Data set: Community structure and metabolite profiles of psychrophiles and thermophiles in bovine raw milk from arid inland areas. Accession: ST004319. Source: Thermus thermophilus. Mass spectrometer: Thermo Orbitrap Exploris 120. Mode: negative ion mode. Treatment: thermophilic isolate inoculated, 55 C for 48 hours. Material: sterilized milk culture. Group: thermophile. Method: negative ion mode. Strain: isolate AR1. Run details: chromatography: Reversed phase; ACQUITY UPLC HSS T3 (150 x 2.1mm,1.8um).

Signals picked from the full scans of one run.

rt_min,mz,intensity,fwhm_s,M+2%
4.70,324.9306,4.6e4,2,-
4.70,207.0666,4.4e4,3,-
4.70,394.9762,4.2e4,3,-
4.70,275.0314,2.7e4,4,-
4.70,323.1870,1.5e4,4,-
4.71,118.9272,7.3e4,37,-
4.71,409.0966,2.9e4,5,-
4.71,372.1670,1.6e4,1,-
4.71,382.9884,1.6e4,12,-
4.71,175.0403,1.3e4,2,-
4.71,269.1317,8.2e4,2,-
4.71,387.9791,4.2e4,19,-
4.71,863.4085,4.1e4,2,-
4.71,326.9273,3.8e4,2,-
4.71,351.1347,2.6e4,2,-
4.71,407.1567,2.5e4,2,-
4.71,865.3188,2.0e4,2,-
4.71,377.2200,1.8e4,3,-
4.71,369.0566,1.6e4,2,-
4.71,257.0698,1.2e5,26,-
4.71,220.1464,1.1e5,2,-
4.71,311.2233,8.1e4,2,-
4.71,423.1345,7.4e4,2,-
4.71,411.1126,6.0e4,2,-
4.71,373.1661,5.3e4,2,-
4.71,983.5402,5.1e4,2,-
4.71,803.3491,4.8e4,2,-
4.71,467.1417,4.8e4,2,-
4.71,333.0231,4.3e4,16,-
4.71,789.2817,4.1e4,2,-
4.71,503.2510,2.4e4,2,-
4.71,102.9338,2.1e4,4,-
4.71,353.0138,1.9e4,3,-
4.71,194.9245,1.9e4,14,-
4.71,689.3559,1.5e4,2,-
4.71,787.3252,1.5e4,2,-
4.71,885.2694,1.5e4,2,-
4.71,554.9988,1.4e4,3,-
4.71,642.0947,1.3e4,2,-
4.72,587.3603,1.2e5,1,-
4.72,361.1637,9.9e4,2,-
4.72,130.0876,8.7e4,14,-
4.72,467.2293,6.7e4,2,-
4.72,297.0840,5.2e4,2,-
4.72,391.1072,3.7e4,2,-
4.72,459.0455,2.7e4,4,-
4.72,171.0665,2.5e4,1,-
4.72,327.1641,2.3e4,7,-
4.72,378.1541,2.0e4,2,-
4.72,119.0352,2.0e4,153,-
4.72,491.1223,1.7e4,3,-
4.72,274.8906,1.6e4,10,-
4.72,208.0547,1.5e4,13,-
4.72,187.1091,1.3e4,4,-
4.72,270.2079,4.2e4,2,-
4.72,432.9758,2.2e4,9,-
4.72,441.1067,1.9e4,3,-
4.72,195.9148,1.7e4,6,-
4.72,209.9345,1.6e4,10,-
4.72,508.9551,1.6e4,11,-
4.72,581.2290,1.4e4,2,-
4.72,337.7971,1.3e4,22,-
4.72,330.9197,1.3e4,11,-
4.73,309.9923,1.1e5,23,-
4.73,101.0247,8.9e4,3,-
4.73,533.0738,5.3e4,2,-
4.73,176.8953,3.7e4,53,-
4.73,257.0774,3.6e4,16,-
4.73,433.0941,2.0e4,2,-
4.73,296.1850,1.9e4,2,-
4.73,213.1499,1.6e4,3,-
4.73,211.0987,1.4e4,42,-
4.73,156.0669,1.4e4,12,-
4.73,159.8922,1.3e4,10,-
4.73,306.9985,3.2e4,20,-
4.73,343.2493,2.4e4,3,-
4.73,195.9006,1.7e4,6,-
4.73,373.0079,1.4e4,14,-
4.73,250.0886,1.4e4,2,-
4.73,351.9577,1.4e4,11,-
4.74,298.2475,1.5e4,9,-
4.74,177.0560,1.3e4,6,-
4.74,209.0673,8.9e4,28,-
4.75,705.2992,9.0e4,2,-
4.75,501.1840,2.6e4,2,-
4.75,348.9715,2.2e4,34,-
4.75,229.1812,2.0e4,2,-
4.75,102.9337,1.4e4,2,-
4.75,546.0650,1.4e4,16,-
4.75,336.8993,1.3e4,5,-
4.76,197.9034,2.6e4,31,-
4.76,105.0196,1.3e4,14,-
4.77,123.9023,7.7e4,25,-
4.77,267.0733,2.5e4,2,-
4.77,295.1556,2.5e4,2,-
4.77,391.0188,1.3e4,7,-
4.77,323.1870,2.1e4,3,-
4.77,229.0510,1.7e4,4,-
4.77,152.0356,1.2e4,5,-
4.78,116.9319,3.6e4,1,-
4.78,206.1553,2.4e4,3,-
4.78,349.2024,2.1e4,6,-
4.78,325.2028,1.3e4,5,-
4.78,238.0725,2.0e4,3,-
4.78,463.0675,1.7e4,2,-
4.78,573.2354,1.6e4,2,-
4.78,307.1920,1.6e4,6,-
4.78,221.0318,1.5e4,3,-
4.78,173.0556,1.3e4,5,-
4.79,256.0734,1.4e5,28,-
4.79,277.1450,1.2e5,4,-
4.79,443.0891,4.0e4,2,-
4.79,343.1554,3.3e4,2,-
4.79,543.0153,2.2e4,2,-
4.79,283.1012,1.7e4,2,-
4.79,377.0699,2.2e4,2,-
4.79,506.0852,1.4e4,2,-
4.80,239.0678,1.1e5,2,-
4.80,101.0247,8.4e4,4,-
4.80,651.1226,7.1e4,2,-
4.80,123.9023,8.0e4,3,-
4.80,246.8869,3.4e4,47,-
4.80,351.2182,2.9e4,5,-
4.80,194.8941,2.9e4,5,-
4.80,286.9766,1.7e4,3,-
4.81,271.1920,1.9e4,7,-
4.81,563.0639,1.4e4,3,-
4.81,430.9774,1.1e5,22,-
4.81,283.1110,4.6e4,2,-
4.81,481.1090,2.0e4,2,-
4.81,529.1266,1.6e4,5,-
4.81,173.9577,1.3e4,13,-
4.82,426.9685,1.9e4,2,-
4.82,261.0992,1.8e4,2,-
4.82,312.0957,1.4e4,9,-
4.82,386.9430,1.3e4,3,-
4.83,114.9344,1.2e5,22,-
4.83,425.1037,6.0e4,3,-
4.83,447.0367,4.0e4,2,23
4.83,341.1796,2.3e4,8,-
4.83,225.1502,1.7e4,3,-
4.83,445.0063,1.4e4,13,-
4.83,330.2375,1.3e4,4,-
4.83,431.9778,4.2e4,22,-
4.83,245.0442,2.7e4,6,-
4.83,449.1515,2.4e4,1,-
4.83,352.9999,2.1e4,14,-
4.83,335.2235,1.9e4,4,-
4.83,561.1288,1.3e4,1,-
4.84,130.0876,9.3e4,15,-
4.84,310.9896,5.1e4,17,-
4.84,385.1330,2.2e4,3,-
4.84,387.1486,2.0e4,2,-
4.84,215.1657,1.7e4,8,-
4.84,226.0655,1.3e4,4,-
4.84,200.9866,2.0e4,4,-
4.84,102.9339,1.8e4,8,-
4.84,241.0334,1.6e4,13,-
4.84,268.8690,1.4e4,13,-
4.84,499.0726,1.3e4,4,-
4.85,429.9810,2.7e4,19,-
4.85,528.1608,2.5e4,2,-
4.85,627.0836,1.3e4,2,-
4.86,563.1341,1.1e5,2,30
4.86,123.9023,8.8e4,6,-
4.86,645.0934,7.9e4,2,-
4.86,590.1534,5.3e4,3,-
4.86,579.0948,4.4e4,3,-
4.86,287.1224,4.1e4,2,-
4.86,116.9235,2.1e4,15,-
4.86,382.9887,1.3e4,8,-
4.86,527.1571,8.5e4,3,-
4.86,194.9170,2.8e4,7,-
4.86,305.1764,2.1e4,3,-
4.86,143.0716,1.4e4,11,-
4.87,444.9737,4.0e4,2,-
4.87,905.4928,2.1e4,2,-
4.87,337.0161,1.5e4,32,-
4.87,198.0048,1.4e4,21,-
4.87,329.1402,1.3e4,2,-
4.87,282.1174,1.5e4,2,-
4.88,263.1294,6.1e4,2,-
4.88,869.5165,1.6e4,2,-
4.88,541.1619,1.6e4,2,-
4.88,337.7972,1.6e4,14,-
4.88,154.9990,1.4e4,13,-
4.88,241.1449,1.5e4,4,-
4.89,246.0137,3.7e4,2,-
4.89,223.1343,1.3e4,5,-
4.89,114.9347,1.1e5,3,-
4.89,416.9604,1.4e4,13,-
4.90,376.8578,2.6e4,29,-
4.90,311.1869,1.5e4,2,-
4.90,101.0247,8.0e4,3,-
4.90,539.1210,1.8e4,2,-
4.90,315.1372,1.8e4,2,-
4.90,535.0035,1.3e4,9,-
4.91,331.1048,2.0e4,1,-
4.91,202.0512,1.5e4,2,-
4.91,565.0783,1.4e4,3,-
4.91,474.9677,1.3e5,2,-
4.91,301.0723,9.0e4,2,-
4.91,715.1349,6.2e4,2,-
4.91,346.9750,1.9e4,2,-
4.91,177.0560,1.9e4,3,-
4.91,249.1501,1.6e4,2,-
4.91,336.8992,1.3e4,3,-
4.92,194.8942,2.7e4,7,-
4.92,416.9782,1.6e4,2,-
4.92,891.2606,1.3e4,2,-
4.92,213.0958,1.6e5,2,-
4.92,791.3362,7.2e4,2,17
4.93,283.1920,3.2e4,8,-
4.93,374.2554,3.1e4,2,-
4.93,253.0934,1.4e4,34,-
4.93,299.0567,1.1e5,3,-
4.93,327.2185,4.3e4,3,-
4.93,394.8683,2.6e4,29,-
4.93,377.0706,1.4e4,2,-
4.94,277.1450,1.3e5,2,-
4.94,353.2337,1.6e4,3,-
4.94,327.1244,2.0e4,2,-
4.94,546.3418,1.9e4,2,-
4.94,645.3398,1.6e4,2,-
4.94,375.0218,1.3e4,1,-
4.95,309.2078,1.2e5,3,-
4.95,339.0403,7.2e4,2,-
4.95,593.1393,2.5e4,3,-
4.95,409.1331,1.3e4,2,-
4.95,357.0409,1.4e5,3,-
4.95,545.1215,4.3e4,2,-
4.96,570.0984,2.3e4,2,-
4.96,316.9364,9.3e4,2,37
4.96,314.9395,8.3e4,3,-
4.96,235.9540,2.1e4,22,-
4.96,339.1637,1.4e4,1,-
4.96,535.0680,1.3e4,2,-
4.97,607.0284,2.9e4,3,-
4.97,165.0562,3.1e4,3,-
4.97,297.1168,1.8e4,2,-
4.97,565.0780,1.3e4,2,-
4.98,569.1317,2.5e4,4,-
4.98,194.9244,1.7e4,7,-
4.99,251.1657,2.7e4,4,-
4.99,101.0247,8.2e4,67,-
5.00,116.9234,1.8e4,6,-
5.00,267.1606,1.4e4,3,-
5.00,415.0468,1.2e5,2,-
5.00,164.9276,2.3e4,42,-
5.00,191.9467,1.8e4,37,-
5.00,274.8908,1.4e4,5,-
5.01,297.1630,3.5e4,2,-
5.01,297.2080,2.2e4,2,-
5.01,392.9138,1.3e4,1,-
5.01,471.0402,1.6e4,2,-
5.02,388.9198,8.6e4,2,58
5.02,386.9229,5.9e4,2,-
5.02,235.9956,1.4e4,5,-
5.02,779.1475,4.3e4,2,-
5.02,194.9177,2.5e4,2,-
5.02,357.2653,1.3e4,4,-
5.03,350.8973,1.3e5,2,49
5.03,348.9003,9.7e4,2,-
5.03,335.2235,4.0e4,3,-
5.03,469.3656,1.9e4,2,-
5.03,354.8914,1.8e4,2,-
5.03,291.1608,2.7e4,5,-
5.03,494.9706,2.3e4,2,-
5.03,715.1344,2.1e4,4,-
5.03,411.1487,1.2e4,7,-
5.04,152.0357,9.5e4,5,-
5.04,293.2127,2.4e4,4,-
5.04,385.0360,2.3e4,3,-
5.04,517.0584,2.0e4,3,-
5.04,166.9989,1.7e4,4,-
5.04,193.9113,1.4e4,39,-
5.04,160.9765,1.4e4,9,-
5.05,563.0631,4.8e4,2,-
5.05,116.9343,2.1e4,19,-
5.05,123.9023,8.3e4,4,-
5.05,161.0361,1.8e4,4,-
5.05,186.1139,1.5e4,4,-
5.06,341.1795,2.0e4,4,-
5.06,319.1918,1.4e4,3,-
5.06,274.9696,1.3e4,13,-
5.06,382.1334,5.4e4,3,-
5.06,315.0405,2.2e4,2,-
5.06,340.7965,2.1e4,25,-
5.06,355.1953,2.0e4,8,-
5.07,257.0350,5.5e4,2,-
5.07,281.1764,1.9e4,3,-
5.07,105.0196,1.3e4,15,-
5.07,363.0520,2.9e4,2,-
5.07,579.0948,2.4e4,2,-
5.07,187.1091,1.3e4,9,-
5.08,249.1501,1.4e5,2,-
5.08,657.1523,3.6e4,2,-
5.08,243.1970,2.4e4,4,-
5.08,223.1343,1.6e4,3,-
5.08,110.0251,1.3e4,12,-
5.08,263.1658,1.0e5,2,-
5.08,123.9023,9.6e4,6,-
5.08,189.0196,1.6e4,3,-
5.08,377.0705,1.5e4,2,-
5.08,709.0591,1.5e4,2,-
5.08,353.1797,1.4e4,10,-
5.09,609.1341,4.5e4,2,-
5.09,382.9884,1.3e4,5,-
5.10,877.3726,5.4e4,2,-
5.10,239.0777,2.3e4,22,-
5.10,606.3639,2.2e4,4,-
5.10,320.0166,2.1e4,2,-
5.10,425.1982,1.5e4,5,-
5.10,431.3383,1.3e4,2,-
5.10,271.1205,1.3e4,10,-
5.10,141.0197,1.5e4,24,-
5.10,443.0418,1.5e4,2,-
5.10,678.2933,1.3e4,4,-
5.10,288.0671,1.3e4,2,-
5.11,596.3350,2.2e4,3,-
5.11,399.0515,1.1e5,3,-
5.12,118.9271,7.3e4,2,-
5.12,560.3579,3.1e4,4,-
5.12,843.1596,3.0e4,3,-
5.12,634.1104,1.8e4,3,-
5.12,571.1150,5.9e4,2,-
5.12,278.2212,1.4e4,33,-
5.12,315.2548,1.4e4,13,-
5.13,671.0409,3.2e4,3,-
5.13,277.1814,1.5e4,3,-
5.13,463.0963,1.3e4,4,-
5.13,195.9148,1.5e4,11,-
5.13,555.9992,1.4e4,21,-
5.13,258.9215,1.3e4,3,-
5.13,348.9003,1.3e4,4,-
5.14,358.2239,4.1e4,4,-
5.14,103.0040,1.3e4,7,-
5.14,283.1379,1.8e4,4,-
5.14,433.1330,1.4e4,2,-
5.14,226.0654,1.3e4,6,-
5.15,333.2079,1.0e5,3,-
5.15,317.1402,5.0e4,2,-
5.15,259.1668,3.8e4,3,-
5.15,116.9236,2.4e4,8,-
5.15,509.1706,1.4e4,4,-
5.15,168.1397,2.4e4,2,-
5.15,291.1101,2.3e4,2,-
5.15,315.1970,1.5e4,2,-
5.15,341.1797,1.4e4,2,-
5.16,563.0635,6.3e4,2,-
5.16,500.0571,2.5e4,18,-
5.16,227.1657,1.5e4,2,-
5.16,312.0957,1.4e4,9,-
5.16,260.9969,1.3e4,4,-
5.16,116.9343,2.3e4,4,-
5.16,182.9937,1.7e4,22,-
5.17,223.0289,1.8e4,2,-
5.17,112.0043,1.3e4,4,-
5.17,114.9344,1.3e5,18,-
5.17,347.1999,2.8e4,4,-
5.17,321.1846,1.7e4,2,-
5.17,558.3312,1.6e4,2,-
5.17,304.9148,1.2e4,4,-
5.18,427.0467,3.6e4,2,-
5.18,212.0569,2.3e4,3,-
5.18,466.0577,1.5e4,12,-
5.18,361.0809,1.4e4,6,-
5.18,338.7957,1.3e4,3,-
5.18,541.0751,1.3e4,5,-
5.18,118.9272,7.8e4,2,-
5.18,411.1490,4.4e4,3,-
5.18,579.0948,3.6e4,2,-
5.18,313.1452,2.6e4,3,-
5.18,194.8945,2.5e4,5,-
5.18,604.3371,1.6e4,2,-
5.19,327.0916,7.3e4,2,-
5.19,721.1650,3.9e4,3,-
5.19,385.1331,2.4e4,3,-
5.19,374.2555,3.0e4,3,-
5.19,283.1017,2.4e4,2,-
5.19,425.1983,1.7e4,5,-
5.19,112.0407,1.7e4,3,-
5.19,139.0040,1.5e4,12,-
5.19,180.0307,1.4e4,4,-
5.20,505.0575,2.3e4,2,-
5.20,673.1479,6.6e4,2,-
5.20,544.9675,3.6e4,2,-
5.20,331.0620,1.8e4,2,-
5.20,236.9798,1.7e4,2,-
5.20,773.0719,1.6e4,2,-
5.20,255.1970,1.3e4,3,-
5.21,213.0960,6.6e4,2,-
5.21,118.9330,2.8e4,67,-
5.21,491.3415,1.3e4,12,-
5.21,907.1722,2.4e4,3,-
5.21,201.1136,1.3e4,9,-
5.22,329.1765,6.4e4,2,-
5.22,267.0664,3.6e4,2,-
5.22,198.9888,1.4e4,7,-
5.22,663.1381,3.6e4,3,-
